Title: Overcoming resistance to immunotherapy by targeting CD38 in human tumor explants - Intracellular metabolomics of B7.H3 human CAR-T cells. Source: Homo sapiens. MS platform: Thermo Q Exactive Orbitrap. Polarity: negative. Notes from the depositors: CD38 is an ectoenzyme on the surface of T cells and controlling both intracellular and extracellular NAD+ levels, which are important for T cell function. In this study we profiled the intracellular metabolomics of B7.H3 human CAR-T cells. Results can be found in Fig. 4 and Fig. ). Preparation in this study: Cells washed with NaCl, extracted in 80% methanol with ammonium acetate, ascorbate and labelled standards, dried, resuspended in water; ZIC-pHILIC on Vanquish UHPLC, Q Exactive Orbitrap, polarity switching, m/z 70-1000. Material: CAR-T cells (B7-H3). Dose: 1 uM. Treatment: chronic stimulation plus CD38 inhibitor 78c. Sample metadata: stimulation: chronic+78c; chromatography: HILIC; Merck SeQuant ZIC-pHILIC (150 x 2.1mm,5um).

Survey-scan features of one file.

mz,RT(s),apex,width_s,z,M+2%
123.902,440,5.2e5,105,-,-
88.040,440,3.0e5,16,-,-
213.051,440,2.5e5,12,-,-
300.001,440,1.8e5,12,-,-
226.996,440,1.7e5,30,-,-
113.995,442,6.8e5,10,-,-
227.067,442,6.6e5,13,-,-
137.035,442,6.0e5,24,-,-
130.998,442,4.9e5,15,-,-
116.035,442,4.1e5,28,-,-
145.050,442,3.5e5,9,-,-
104.035,442,2.0e5,13,-,-
315.035,442,1.9e5,31,-,-
125.900,442,1.6e5,19,-,-
126.905,443,7.4e5,9,-,-
100.040,443,6.4e5,21,-,-
361.077,443,5.3e5,23,1,-
318.063,443,4.2e5,8,-,-
391.088,443,3.3e5,28,-,-
371.062,443,3.2e5,19,-,-
425.057,443,2.7e5,12,-,-
100.985,444,1.1e6,75,-,-
391.032,444,7.4e5,9,1,-
293.996,444,6.9e5,13,-,-
85.029,444,6.8e5,28,-,-
248.077,444,4.0e5,53,-,-
379.122,444,3.4e5,21,-,-
116.959,444,1.8e5,74,-,-
122.967,446,2.1e5,65,-,-
390.036,446,1.9e5,10,-,-
119.066,446,1.9e5,13,-,-
303.035,447,1.1e6,34,-,-
371.974,447,6.6e5,13,-,-
162.960,447,3.6e5,35,-,-
450.947,447,2.7e5,13,-,-
228.931,447,2.2e5,31,-,-
298.913,447,1.8e5,34,-,-
159.066,447,1.6e5,13,-,-
166.054,448,1.5e6,78,-,-
232.924,448,8.1e5,13,-,-
228.051,448,7.9e5,15,1,-
447.089,448,5.8e5,9,1,-
182.045,448,3.2e5,28,-,-
455.074,448,2.8e5,9,-,-
292.891,448,1.9e5,44,-,-
102.056,448,1.6e5,49,-,-
277.044,449,2.0e5,16,-,-
461.073,450,1.2e6,19,1,-
201.004,450,6.9e5,12,-,-
460.077,450,3.3e5,16,-,-
243.014,450,2.0e5,27,-,-
200.056,450,1.8e5,32,-,-
525.116,451,3.4e5,12,1,-
258.061,451,2.5e5,45,-,-
180.077,451,2.0e5,16,-,-
784.152,451,1.9e5,17,-,-
151.061,451,1.6e5,12,-,-
349.077,453,3.0e5,37,-,-
265.056,454,6.3e5,16,-,-
575.105,454,4.7e5,12,1,-
254.077,454,2.6e5,13,-,-
218.038,454,2.1e5,6,-,-
134.072,454,1.8e5,15,-,-
157.050,454,1.8e5,31,-,-
155.035,454,1.7e5,25,-,-
275.014,454,1.6e5,15,-,-
76.970,455,1.3e6,79,-,-
182.093,455,9.3e5,13,1,-
141.019,455,9.0e5,42,-,-
287.057,455,8.1e5,23,-,-
169.014,455,7.7e5,22,-,-
150.067,455,6.9e5,14,-,-
152.083,455,5.0e5,16,-,-
469.082,455,4.8e5,19,-,-
183.029,455,4.2e5,29,-,-
442.016,455,3.6e5,17,-,-
183.041,455,3.4e5,54,-,-
125.024,455,3.1e5,52,-,-
159.029,455,3.1e5,15,-,-
225.040,455,2.5e5,28,-,-
373.077,455,2.2e5,24,-,-
286.061,455,1.8e5,17,-,-
253.032,455,1.6e5,20,-,-
531.115,456,1.6e6,12,1,7
189.090,456,8.8e5,13,-,-
453.088,456,7.8e5,17,1,-
212.075,456,7.0e5,13,-,-
113.024,456,6.8e5,19,-,-
260.053,456,6.6e5,17,-,-
153.019,456,6.4e5,24,-,-
364.038,456,6.1e5,16,-,-
185.056,456,5.4e5,17,-,-
530.119,456,3.6e5,12,-,-
276.072,456,1.9e5,56,-,-
207.029,456,1.8e5,42,-,-
193.011,456,1.6e5,24,-,-
165.019,457,4.1e5,72,-,-
487.093,457,2.9e5,20,-,-
433.079,457,1.8e5,21,-,-
403.176,457,1.6e5,7,-,-
451.072,457,1.6e5,19,-,-
139.003,457,1.6e5,39,-,-
443.012,458,1.3e6,21,1,-
547.109,458,2.1e5,12,-,-
252.068,458,1.8e5,12,-,-
301.067,460,5.3e5,20,1,-
185.009,460,3.8e5,20,-,-
291.071,460,3.5e5,19,-,-
369.074,460,3.1e5,8,-,-
139.051,460,3.0e5,21,-,-
419.063,460,2.9e5,16,-,-
174.954,460,1.8e5,70,-,-
484.090,460,1.7e5,10,-,-
492.098,460,1.6e5,9,-,-
154.947,461,7.1e5,71,-,-
476.103,461,5.0e5,10,1,-
105.936,461,1.6e5,51,-,-
124.004,461,1.6e5,14,-,-
286.970,462,1.3e6,14,-,-
232.050,462,3.9e5,9,-,-
352.088,462,3.2e5,57,-,-
249.042,462,2.7e5,14,-,-
297.046,462,2.2e5,12,-,-
158.045,462,1.9e5,53,-,-
304.036,462,1.9e5,16,-,-
203.036,462,1.8e5,8,-,-
253.001,462,1.8e5,10,-,-
261.042,462,1.6e5,20,-,-
142.014,463,1.5e6,22,-,-
406.062,463,1.2e6,13,1,-
305.032,463,9.4e5,13,1,-
215.067,463,9.1e5,17,1,-
304.980,463,8.5e5,13,1,-
170.045,463,8.0e5,15,-,-
328.047,463,5.3e5,10,-,-
429.078,463,5.1e5,12,1,-
207.996,463,4.6e5,13,-,-
302.051,463,4.4e5,17,-,-
278.068,463,3.9e5,10,-,-
163.112,463,3.6e5,75,-,-
143.071,463,3.2e5,34,-,-
181.014,463,3.0e5,32,-,-
283.056,463,3.0e5,19,-,-
197.009,463,2.7e5,52,-,-
388.000,463,2.6e5,13,-,-
391.068,463,2.5e5,12,-,-
303.984,463,2.3e5,12,-,-
404.046,463,2.2e5,15,-,-
277.036,463,2.0e5,13,-,-
187.072,463,1.8e5,12,-,-
206.030,464,4.6e5,28,-,-
285.973,464,3.8e5,14,-,-
364.947,464,2.5e5,12,-,-
420.144,464,2.2e5,29,-,-
103.999,465,4.1e5,73,-,-
345.082,465,2.4e5,17,-,-
322.058,465,1.6e5,16,-,-
405.078,466,5.4e5,13,-,-
303.051,466,2.9e5,15,-,-
291.083,466,1.8e5,30,-,-
474.086,468,2.6e5,14,1,-
450.088,468,2.1e5,12,-,-
304.047,469,9.4e5,13,-,-
231.061,469,5.0e5,23,-,-
286.055,469,3.3e5,13,-,-
127.040,469,2.4e5,15,-,-
189.004,470,6.7e5,48,-,-
235.045,470,5.9e5,20,-,-
460.090,470,2.0e5,12,-,-
337.004,470,1.6e5,13,-,-
170.996,471,1.1e6,10,-,-
330.045,471,5.1e5,17,-,-
390.981,471,3.4e5,43,-,-
222.098,471,2.2e5,10,-,-
313.004,471,2.0e5,34,-,-
162.040,472,7.4e5,39,-,-
439.089,472,6.7e5,20,1,-
364.052,472,5.2e5,19,1,-
209.030,472,4.6e5,52,-,-
387.056,472,4.1e5,29,-,-
425.057,472,3.5e5,13,-,-
414.981,472,2.9e5,12,-,-
365.072,472,2.0e5,28,-,-
102.019,472,2.0e5,43,-,-
293.068,472,1.7e5,15,-,-
382.062,473,1.1e6,26,1,-
468.103,473,1.0e6,16,-,-
573.074,473,5.7e5,14,1,-
571.074,473,5.6e5,17,-,-
572.078,473,3.8e5,16,-,-
390.048,473,2.7e5,38,1,-
290.051,473,2.6e5,20,-,-
438.093,473,2.1e5,17,-,-
427.035,473,2.0e5,28,-,-
651.052,473,1.8e5,14,-,-
370.990,475,2.4e5,24,-,-
336.898,475,2.1e5,54,-,-
293.013,475,2.0e5,26,-,-
441.977,475,2.0e5,23,-,-
570.078,475,1.6e5,15,-,-
317.051,476,9.5e5,20,1,-
364.000,476,8.0e5,24,1,-
381.078,477,1.4e6,23,1,-
194.905,477,8.9e5,19,-,-
257.030,477,8.7e5,17,1,-
322.077,477,6.0e5,21,-,-
258.920,477,4.6e5,68,-,-
234.061,477,3.9e5,26,-,-
272.882,477,3.6e5,28,-,-
289.960,477,2.0e5,21,-,-
326.982,477,1.7e5,29,-,-
294.009,478,7.1e5,29,-,-
377.072,478,5.3e5,19,-,-
144.030,478,5.1e5,27,-,-
616.086,478,4.9e5,26,1,-
262.056,478,4.4e5,26,-,-
305.000,478,3.5e5,27,-,-
404.064,478,3.0e5,27,-,-
275.998,478,2.0e5,28,-,-
87.020,478,1.9e5,13,-,-
127.999,479,4.3e5,48,-,-
126.998,479,3.5e5,8,-,-
405.031,479,3.3e5,12,-,-
170.985,479,2.7e5,8,-,-
371.986,480,6.9e5,28,1,-
200.104,480,4.8e5,22,-,-
411.068,480,3.5e5,15,-,-
283.029,480,1.9e5,13,-,-
253.092,480,1.6e5,15,-,-
204.051,480,1.6e5,29,-,-
189.051,482,4.7e5,34,-,-
191.988,482,2.3e5,34,-,-
399.089,482,1.8e5,21,-,-
293.051,483,1.4e6,26,1,-
151.996,483,1.2e6,31,1,-
363.020,483,1.1e6,16,1,-
405.066,483,1.8e5,35,-,-
260.048,483,1.7e5,27,-,-
131.018,484,6.0e5,29,-,-
121.040,484,2.4e5,16,-,-
153.067,485,1.1e6,10,1,-
361.005,485,5.3e5,14,1,-
164.056,485,4.8e5,15,-,-
127.007,485,3.3e5,15,-,-
170.987,485,3.0e5,10,-,-
255.062,486,8.9e5,12,1,-
123.056,486,7.8e5,12,-,-
172.997,486,5.9e5,15,-,-
88.004,486,5.4e5,27,-,-
487.001,486,5.4e5,23,1,-
183.077,486,3.9e5,19,-,-
167.970,486,2.2e5,26,-,-
504.079,486,1.6e5,23,-,-
319.067,487,4.2e5,19,-,-
330.051,487,3.8e5,16,-,-
409.024,489,1.6e6,24,1,-
218.030,489,7.5e5,39,-,-
408.028,489,4.1e5,24,-,-
273.024,489,3.5e5,37,-,-
273.061,489,2.8e5,20,-,-
250.986,489,2.8e5,15,-,-
204.014,489,2.4e5,17,-,-
416.014,489,1.8e5,22,-,-
419.034,489,1.7e5,27,-,-
243.050,490,9.0e5,22,-,-
386.033,490,3.9e5,12,-,-
417.010,490,3.2e5,24,-,-
375.056,490,2.7e5,16,-,-
354.960,490,2.5e5,10,-,-
230.066,490,2.2e5,42,-,-
197.957,490,1.8e5,61,-,-
486.005,490,1.6e5,22,-,-
320.062,491,5.8e5,15,1,-
319.078,491,4.9e5,24,1,-
389.073,491,4.5e5,22,-,-
458.041,491,2.1e5,9,-,-
349.058,491,2.0e5,10,-,-
242.960,491,1.9e5,66,-,-
335.076,491,1.7e5,16,-,-
336.073,492,8.8e5,9,1,-
313.019,492,7.4e5,23,1,-
361.057,492,5.1e5,12,-,-
351.073,492,4.0e5,10,-,-
204.998,492,2.9e5,16,-,-
345.975,492,2.9e5,14,-,-
243.061,492,2.8e5,13,-,-
172.001,492,2.5e5,20,-,-
379.068,492,2.3e5,20,-,-
407.083,492,2.1e5,15,-,-
335.026,492,2.0e5,6,-,-
362.986,493,1.4e6,14,1,-
219.175,493,2.7e5,82,-,-
361.989,494,4.2e5,14,-,-
380.063,494,4.1e5,9,-,-
518.940,494,2.6e5,12,-,-
173.081,494,1.6e5,9,-,-
381.048,495,5.6e5,14,-,-
170.052,495,5.5e5,8,-,-
376.049,495,5.2e5,12,1,42
422.952,495,3.1e5,13,-,-
353.035,495,2.8e5,10,-,-
336.989,495,2.2e5,16,-,-
465.068,495,1.6e5,9,-,-
164.038,495,1.6e5,10,-,-
477.068,497,6.8e5,13,1,-
440.963,497,5.8e5,14,1,-
343.979,497,4.7e5,13,-,-
433.078,497,3.2e5,13,-,-
116.928,497,2.4e5,52,-,-
431.046,497,2.0e5,30,-,-
93.034,497,1.6e5,68,-,-
355.051,498,9.6e5,15,1,-
344.030,498,7.3e5,12,-,-
362.041,498,6.0e5,13,-,-
351.037,498,5.7e5,13,-,-
319.047,498,2.1e5,10,-,-
373.069,499,1.3e6,7,1,-
116.983,499,7.7e5,22,-,-
359.022,499,5.8e5,10,1,-
294.082,499,4.8e5,12,-,-
333.027,499,3.1e5,12,-,-
372.073,499,3.1e5,7,-,-
175.013,499,2.4e5,17,-,-
100.988,499,2.1e5,22,-,-
476.072,499,2.0e5,10,-,-
139.975,499,1.8e5,66,-,-
96.985,499,1.8e5,64,-,-
378.997,499,1.7e5,10,-,-
365.083,500,1.1e6,8,1,-
95.980,500,9.6e5,78,-,-
305.032,500,7.9e5,10,-,-
353.089,500,3.9e5,8,-,-
321.027,500,2.9e5,13,-,-
380.049,500,1.7e5,21,-,-
390.097,500,1.6e5,8,-,-
345.074,501,3.5e5,5,-,-
80.012,501,3.0e5,80,-,-
431.030,501,2.6e5,10,-,-
173.957,501,2.3e5,72,-,-
413.019,501,2.0e5,8,-,-
272.021,501,2.0e5,6,-,-
128.983,502,8.6e5,27,-,-
91.022,502,6.4e5,68,-,-
335.021,502,5.3e5,9,-,-
323.042,502,2.7e5,7,-,-
176.056,502,1.7e5,7,-,-
212.056,504,1.0e6,17,-,-
181.071,504,9.3e5,12,-,-
163.015,504,3.2e5,10,-,-
135.023,505,1.0e6,10,-,-
293.068,505,1.0e6,14,-,-
268.017,505,4.5e5,23,-,-
100.988,505,2.6e5,14,-,-
96.977,506,7.6e5,73,-,-
535.051,506,6.3e5,8,-,-
304.047,506,5.3e5,14,-,-
187.022,506,5.3e5,8,-,-
330.075,506,4.0e5,9,-,-
80.965,506,3.4e5,5,-,-
537.067,506,3.2e5,10,-,-
301.067,506,2.9e5,6,-,-
446.989,506,2.5e5,7,-,-
343.033,507,9.7e5,7,-,-
157.011,507,8.0e5,8,-,-
136.891,507,7.5e5,9,-,-
371.028,507,5.5e5,8,-,-
331.088,507,4.1e5,8,-,-
365.012,507,3.4e5,10,-,-
135.021,507,3.4e5,10,-,-
101.004,507,2.9e5,7,-,-
329.029,507,2.8e5,6,-,-
488.953,508,2.8e5,8,-,-
481.081,508,2.4e5,7,-,-
161.026,509,8.9e5,13,-,-
479.063,509,6.1e5,5,-,-
403.035,509,4.5e5,9,-,-
194.996,509,3.7e5,7,-,-
293.050,510,1.0e6,22,-,-
132.867,510,1.0e6,21,-,-
254.077,510,5.8e5,13,-,-
194.985,510,5.3e5,5,-,-
247.062,510,4.6e5,20,-,-
222.980,510,4.2e5,8,-,-
334.991,510,4.0e5,15,-,-
451.069,510,3.9e5,10,-,-
76.763,510,3.7e5,12,-,-
192.988,512,1.0e6,9,-,-
369.012,512,9.9e5,15,-,-
135.039,512,3.7e5,8,-,-
240.002,512,3.6e5,6,-,-
279.175,512,2.6e5,8,-,-
127.020,512,2.3e5,5,-,-
163.018,513,1.3e6,17,-,-
332.042,513,5.4e5,27,-,-
247.026,513,4.8e5,12,-,-
105.008,513,4.3e5,15,-,-
104.007,514,1.5e6,16,-,-
277.037,514,1.5e6,9,-,-
411.021,514,1.1e6,6,-,-
386.089,514,1.1e6,6,-,-
